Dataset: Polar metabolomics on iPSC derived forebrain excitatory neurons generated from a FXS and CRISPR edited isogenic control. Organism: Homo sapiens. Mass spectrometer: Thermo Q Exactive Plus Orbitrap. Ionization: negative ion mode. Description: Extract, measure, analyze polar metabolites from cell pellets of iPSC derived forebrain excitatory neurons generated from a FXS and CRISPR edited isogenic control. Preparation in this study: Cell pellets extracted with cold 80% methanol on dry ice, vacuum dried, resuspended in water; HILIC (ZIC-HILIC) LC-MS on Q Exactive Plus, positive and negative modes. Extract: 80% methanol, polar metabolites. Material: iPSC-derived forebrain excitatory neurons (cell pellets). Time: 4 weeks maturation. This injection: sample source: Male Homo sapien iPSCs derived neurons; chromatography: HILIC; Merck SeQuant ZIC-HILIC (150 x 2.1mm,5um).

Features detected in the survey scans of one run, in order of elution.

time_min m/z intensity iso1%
2.50 157.086 1.4e5 -
2.50 199.097 1.2e5 -
2.50 187.098 1.2e5 -
2.50 236.093 9.3e4 -
2.50 173.118 7.8e4 -
2.50 149.071 7.0e4 -
2.50 315.181 6.5e4 -
2.50 107.060 5.4e4 -
2.50 233.104 5.2e4 -
2.50 277.129 3.4e4 -
2.50 309.102 6.6e4 -
2.50 337.116 6.2e4 -
2.52 163.039 1.9e5 -
2.52 242.566 1.6e5 -
2.52 116.901 1.2e5 -
2.52 524.208 1.2e5 26
2.52 554.218 7.2e4 29
2.52 183.102 6.7e4 -
2.52 261.134 5.2e4 -
2.52 245.103 4.2e4 -
2.52 221.068 3.4e4 -
2.52 379.071 3.2e4 -
2.55 146.024 1.2e5 -
2.55 196.010 9.8e4 -
2.55 199.006 7.7e4 -
2.55 154.086 7.5e4 -
2.55 116.034 7.0e4 -
2.55 299.114 7.7e4 -
2.55 542.218 4.0e4 -
2.57 104.024 2.1e5 -
2.57 140.045 1.7e5 -
2.57 107.037 1.6e5 -
2.57 118.004 1.3e5 -
2.57 84.019 1.1e5 -
2.57 160.070 9.7e4 -
2.57 149.082 9.1e4 -
2.57 137.054 7.7e4 -
2.57 141.029 7.4e4 -
2.57 324.798 6.7e4 -
2.57 188.082 6.3e4 -
2.57 137.023 5.8e4 -
2.57 163.070 5.5e4 -
2.57 84.044 5.4e4 -
2.57 263.105 5.2e4 -
2.57 71.012 5.0e4 -
2.57 91.054 4.6e4 -
2.57 280.132 4.4e4 -
2.57 126.055 4.4e4 -
2.57 113.023 4.3e4 -
2.57 168.077 4.3e4 -
2.57 283.131 3.6e4 -
2.57 262.085 3.4e4 -
2.57 291.112 3.4e4 -
2.59 226.891 2.1e5 -
2.59 168.040 8.1e4 -
2.59 153.041 7.5e4 -
2.59 92.927 6.5e4 -
2.59 215.105 6.5e4 -
2.59 192.088 6.5e4 -
2.59 96.968 6.4e4 -
2.59 186.066 6.1e4 -
2.59 118.944 6.1e4 -
2.59 139.014 5.1e4 -
2.59 256.095 4.3e4 -
2.59 238.092 3.6e4 -
2.59 261.111 3.4e4 -
2.62 101.060 1.9e5 -
2.62 182.963 8.5e4 -
2.62 208.062 6.5e4 -
2.62 189.089 6.0e4 -
2.62 94.924 5.8e4 -
2.64 151.039 5.9e4 -
2.64 90.970 5.7e4 -
2.64 190.081 5.2e4 -
2.64 88.039 5.0e4 -
2.64 326.795 4.7e4 -
2.64 181.036 4.5e4 -
2.67 420.069 1.6e5 -
2.67 134.006 1.4e5 -
2.67 199.081 6.9e4 -
2.67 211.061 5.7e4 -
2.67 165.893 4.8e4 -
2.67 80.915 4.5e4 -
2.67 309.122 3.6e4 -
2.67 265.011 3.4e4 -
2.67 220.101 3.4e4 -
2.69 123.044 1.4e5 -
2.69 179.011 8.1e4 -
2.69 127.075 6.5e4 -
2.69 95.979 4.0e4 -
2.71 131.070 5.6e4 -
2.71 141.091 4.1e4 -
2.72 398.060 3.3e4 -
2.74 144.945 5.1e4 -
2.74 398.115 3.3e4 -
2.74 371.060 5.3e4 21
2.76 137.046 1.2e5 -
2.76 104.974 1.2e5 -
2.76 220.083 9.0e4 -
2.76 207.088 8.5e4 -
2.76 215.068 8.2e4 -
2.76 215.105 6.4e4 -
2.76 192.088 6.2e4 -
2.76 155.045 6.2e4 -
2.76 174.086 5.4e4 -
2.76 92.013 5.3e4 -
2.76 296.127 4.4e4 -
2.76 113.023 4.4e4 -
2.76 229.092 3.2e4 -
2.79 117.020 2.7e5 -
2.79 176.057 1.5e5 -
2.79 115.029 1.5e5 -
2.79 201.089 1.4e5 -
2.79 117.045 1.2e5 -
2.79 187.073 1.1e5 -
2.79 106.036 1.1e5 -
2.79 218.068 1.1e5 -
2.79 135.039 1.0e5 -
2.79 189.089 9.6e4 -
2.79 109.003 9.5e4 -
2.79 106.048 9.5e4 -
2.79 106.043 9.5e4 -
2.79 190.061 9.3e4 -
2.79 134.054 9.3e4 -
2.79 178.072 9.2e4 -
2.79 187.081 8.8e4 -
2.79 146.046 8.6e4 -
2.79 170.071 8.4e4 -
2.79 282.111 7.9e4 -
2.79 108.044 7.6e4 -
2.79 238.085 7.6e4 -
2.79 137.071 7.4e4 -
2.79 93.044 7.3e4 -
2.79 217.084 7.3e4 -
2.79 174.041 7.2e4 -
2.79 197.057 7.1e4 -
2.79 215.057 6.9e4 -
2.79 270.111 6.9e4 -
2.79 73.016 6.8e4 -
2.79 103.029 6.8e4 -
2.79 179.093 6.7e4 -
2.79 174.030 6.7e4 -
2.79 112.050 6.5e4 -
2.79 186.067 6.4e4 -
2.79 254.116 6.3e4 -
2.79 124.014 6.2e4 -
2.79 126.030 6.2e4 -
2.79 152.082 6.2e4 -
2.79 149.071 5.9e4 -
2.79 336.132 5.9e4 -
2.79 139.061 5.9e4 -
2.79 119.048 5.8e4 -
2.79 107.060 5.8e4 -
2.79 206.068 5.7e4 -
2.79 214.092 5.6e4 -
2.79 271.095 5.5e4 -
2.79 175.025 5.4e4 -
2.79 171.030 5.4e4 -
2.79 120.032 5.2e4 -
2.79 245.115 5.2e4 -
2.79 107.031 5.0e4 -
2.79 129.045 4.9e4 -
2.79 221.104 4.6e4 -
2.79 168.077 4.6e4 -
2.79 202.109 4.5e4 -
2.79 125.071 4.4e4 -
2.79 235.083 4.3e4 -
2.79 256.120 4.1e4 -
2.79 308.127 4.0e4 -
2.79 305.127 3.9e4 -
2.79 227.057 3.8e4 -
2.79 221.068 3.7e4 -
2.79 242.116 3.5e4 -
2.79 298.106 3.4e4 -
2.79 229.120 3.4e4 -
2.81 151.039 5.5e4 -
2.81 194.056 5.1e4 -
2.81 372.108 4.9e4 -
2.81 72.008 4.6e4 -
2.81 167.107 4.2e4 -
2.81 284.127 4.0e4 -
2.81 71.012 3.9e4 -
2.84 84.044 6.0e4 -
2.86 399.127 1.7e5 19
2.86 184.097 7.3e4 -
2.86 220.101 3.3e4 -
2.88 209.045 4.8e4 -
2.88 241.072 4.2e4 -
2.91 192.066 7.4e4 -
2.91 163.112 7.2e4 -
2.91 139.006 6.2e4 -
2.91 233.940 5.7e4 -
2.91 124.039 5.0e4 -
2.91 155.107 4.7e4 -
2.91 795.560 4.2e4 -
2.91 145.059 4.0e4 -
2.91 136.998 4.0e4 -
2.91 235.937 3.7e4 -
2.93 143.070 1.1e5 -
2.93 211.097 7.0e4 -
2.93 176.093 6.1e4 -
2.93 208.062 5.8e4 -
2.93 211.062 5.7e4 -
2.93 129.045 5.6e4 -
2.93 175.025 5.3e4 -
2.93 188.082 5.1e4 -
2.93 192.041 4.6e4 -
2.93 126.055 4.5e4 -
2.93 127.014 4.2e4 -
2.93 144.043 3.9e4 -
2.93 205.109 3.7e4 -
2.93 162.041 3.6e4 -
2.96 115.039 2.0e5 -
2.96 141.020 6.6e4 -
2.96 93.019 5.2e4 -
2.96 192.088 4.9e4 -
2.98 129.018 1.1e5 -
3.03 195.067 7.4e4 -
3.03 116.034 6.0e4 -
3.03 137.939 5.9e4 -
3.03 124.062 5.6e4 -
3.03 155.045 5.3e4 -
3.05 76.987 8.9e4 -
3.05 219.088 8.2e4 -
3.05 109.003 7.2e4 -
3.05 92.013 5.5e4 -
3.05 164.057 5.2e4 -
3.05 112.003 5.0e4 -
3.05 192.077 4.8e4 -
3.05 211.081 4.7e4 -
3.05 93.027 4.7e4 -
3.05 84.044 4.6e4 -
3.05 174.086 4.4e4 -
3.05 206.068 4.2e4 -
3.05 163.069 4.1e4 -
3.05 165.066 3.2e4 -
3.08 120.995 1.8e5 -
3.08 97.065 1.3e5 -
3.08 122.975 9.0e4 -
3.08 106.980 8.1e4 -
3.08 192.990 6.9e4 -
3.08 166.017 5.6e4 -
3.08 139.006 4.8e4 -
3.10 460.062 5.4e4 20
3.10 90.970 4.1e4 -
3.13 154.086 7.3e4 -
3.13 151.039 5.8e4 -
3.13 124.059 5.4e4 -
3.13 179.093 4.3e4 -
3.13 99.007 4.2e4 -
3.13 113.023 4.2e4 -
3.13 110.071 4.0e4 -
3.15 133.991 8.8e4 -
3.15 134.894 4.8e4 -
3.15 136.990 4.3e4 -
3.17 72.008 5.0e4 -
3.17 141.091 3.2e4 -
3.20 117.020 1.4e5 -
3.20 79.956 8.8e4 -
3.20 138.019 8.0e4 -
3.20 116.034 5.2e4 -
3.22 162.959 6.6e4 -
3.22 198.041 3.5e4 -
3.22 220.101 3.2e4 -
3.25 116.927 2.5e5 -
3.25 176.020 9.9e4 -
3.25 375.031 8.6e4 -
3.25 115.002 8.5e4 -
3.27 126.939 2.2e5 -
3.27 122.032 2.1e5 -
3.27 128.926 2.0e5 -
3.27 174.041 1.0e5 -
3.27 206.046 6.7e4 -
3.27 164.057 6.0e4 -
3.27 215.105 5.5e4 -
3.27 225.077 4.8e4 -
3.27 248.973 4.7e4 -
3.27 240.143 3.8e4 -
3.29 121.059 1.2e5 -
3.29 231.088 7.0e4 -
3.29 195.067 7.0e4 -
3.29 242.068 6.6e4 -
3.29 265.121 6.0e4 -
3.29 221.104 5.3e4 -
3.29 155.045 5.2e4 -
3.29 256.095 5.1e4 -
3.29 201.041 5.1e4 -
3.29 113.023 4.7e4 -
3.29 252.089 4.6e4 -
3.29 267.136 4.5e4 -
3.29 221.068 4.3e4 -
3.29 277.096 4.0e4 -
3.29 307.107 4.0e4 -
3.29 292.132 3.8e4 -
3.32 128.927 2.5e5 -
3.32 164.071 2.2e5 -
3.32 115.014 1.4e5 -
3.32 72.942 1.2e5 -
3.32 147.055 1.1e5 -
3.32 119.043 1.0e5 -
3.32 128.979 1.0e5 -
3.32 153.030 1.0e5 -
3.32 146.046 1.0e5 -
3.32 141.066 9.8e4 -
3.32 116.034 9.7e4 -
3.32 70.945 9.2e4 -
3.32 84.019 8.9e4 -
3.32 214.109 8.5e4 -
3.32 126.018 8.2e4 -
3.32 128.917 7.7e4 -
3.32 256.876 6.2e4 -
3.32 145.059 5.5e4 -
3.32 217.109 4.6e4 -
3.32 225.097 3.5e4 -
3.34 182.046 2.2e5 -
3.34 255.100 2.2e5 -
3.34 97.003 1.7e5 -
3.34 170.046 1.7e5 -
3.34 158.054 1.6e5 -
3.34 177.041 1.5e5 -
3.34 240.089 1.5e5 -
3.34 197.082 1.5e5 -
3.34 119.035 1.4e5 -
3.34 149.035 1.4e5 -
3.34 72.992 1.4e5 -
3.34 167.057 1.4e5 -
3.34 164.065 1.1e5 -
3.34 100.003 1.1e5 -
3.34 212.057 1.1e5 -
3.34 267.100 9.5e4 -
3.34 352.041 9.2e4 -
3.34 178.073 8.8e4 -
3.34 207.088 8.7e4 -
3.34 229.072 8.5e4 -
3.34 84.044 8.4e4 -
3.34 151.070 8.3e4 -
3.34 136.998 8.2e4 -
3.34 120.032 8.0e4 -
3.34 122.024 7.8e4 -
3.34 129.045 7.3e4 -
3.34 254.105 6.9e4 -
3.34 158.081 6.9e4 -
3.34 294.111 6.8e4 -
3.34 186.041 6.8e4 -
3.34 226.084 6.7e4 -
3.34 126.030 6.6e4 -
3.34 241.120 6.5e4 -
3.34 128.884 6.3e4 -
3.34 205.092 5.9e4 -
3.34 257.079 5.5e4 -
3.34 224.057 5.3e4 -
3.34 163.070 5.2e4 -
3.34 285.111 5.2e4 -
3.34 271.131 5.2e4 -
3.34 84.967 5.1e4 -
3.34 265.084 4.2e4 -
3.34 297.111 4.2e4 -
3.34 261.111 4.2e4 -
3.34 247.095 4.1e4 -
3.37 242.566 3.6e4 -
3.37 236.079 3.3e4 -
3.39 135.970 1.2e5 -
3.41 117.019 1.2e5 -
3.41 126.890 7.6e4 -
3.41 137.939 5.0e4 -
3.41 78.958 3.6e4 -
3.41 220.101 3.2e4 -
3.44 170.081 6.8e4 -
3.44 186.113 5.8e4 -
3.44 122.966 5.2e4 -
3.44 357.062 4.7e4 -
3.44 125.071 4.7e4 -
3.44 165.018 4.6e4 -
3.46 84.044 5.6e4 -
3.46 95.979 4.9e4 -
3.49 99.007 1.5e5 -
3.49 111.044 6.2e4 -
3.49 157.086 5.7e4 -
3.49 124.039 5.1e4 -
3.49 290.116 4.0e4 -
3.51 117.020 2.3e5 -
3.51 176.038 1.2e5 -
3.51 122.071 1.1e5 -
3.51 187.081 8.2e4 -
3.51 239.068 7.4e4 -
3.51 215.105 6.8e4 -
3.51 170.072 6.2e4 -
3.51 199.098 5.9e4 -
3.51 180.041 5.9e4 -
3.51 107.060 5.7e4 -
3.51 199.081 5.7e4 -
3.51 153.066 5.6e4 -
3.51 208.062 5.2e4 -
3.51 276.100 4.9e4 -
3.51 205.092 4.4e4 -
3.51 211.081 4.3e4 -
3.51 127.014 3.9e4 -
3.51 232.120 3.8e4 -
3.51 160.087 3.8e4 -
3.51 205.109 3.4e4 -
